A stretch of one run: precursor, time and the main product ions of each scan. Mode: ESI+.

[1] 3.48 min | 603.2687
153.020 118
171.033 115
209.048 310
227.059 999
228.063 178
245.070 717
246.073 102
263.080 236
415.164 598
416.166 167

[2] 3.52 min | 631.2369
121.026 352
123.082 357
137.060 268
181.051 425
211.076 376
237.092 498
261.126 374
279.135 360
351.181 363
631.234 999

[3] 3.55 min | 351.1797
118.094 471
155.110 443
159.078 542
215.142 571
217.160 464
284.080 421
293.172 443
304.338 428
333.198 999
349.196 714

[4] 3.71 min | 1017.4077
151.073 50
181.050 999
182.053 122
199.062 110
287.125 79
313.090 50
325.090 49
331.152 75
343.101 112
693.214 45

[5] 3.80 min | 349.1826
107.046 821
109.103 625
115.057 343
119.086 355
144.058 570
145.066 527
145.101 361
148.091 343
173.059 999
223.081 380

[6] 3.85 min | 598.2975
107.049 455
125.000 234
149.063 191
173.058 218
184.074 999
295.187 195
307.176 340
339.184 197
595.341 487
596.358 312

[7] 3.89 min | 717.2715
149.062 217
163.110 462
181.122 268
209.120 263
351.208 225
353.155 207
389.184 324
393.223 213
407.201 274
717.271 999

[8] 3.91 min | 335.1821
109.118 90
144.085 91
167.069 187
171.004 96
178.060 96
182.084 96
198.070 91
213.056 98
332.042 95
335.182 999

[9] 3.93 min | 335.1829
109.066 175
133.105 102
142.074 102
153.069 104
159.098 104
161.091 104
199.112 112
249.088 102
290.034 108
335.184 999

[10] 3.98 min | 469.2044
76.882 180
106.034 183
122.067 183
145.103 174
193.121 206
225.071 259
252.123 177
449.239 279
467.257 444
469.207 999

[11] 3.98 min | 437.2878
161.048 110
209.084 171
265.142 191
417.227 105
419.281 180
434.243 123
435.188 102
435.238 816
435.266 332
437.284 999

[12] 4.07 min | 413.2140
105.070 207
146.070 137
181.059 179
182.060 125
185.114 183
211.096 169
321.185 147
339.259 127
411.237 171
413.212 999

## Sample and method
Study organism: Homo sapiens
Mass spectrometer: maXis
Study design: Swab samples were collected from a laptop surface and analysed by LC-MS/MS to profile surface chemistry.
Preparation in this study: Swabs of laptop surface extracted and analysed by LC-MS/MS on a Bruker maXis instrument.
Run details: setting: laptop surface; material: laptop surface swab
Study: laptop v3
Tags: Laptop
MassIVE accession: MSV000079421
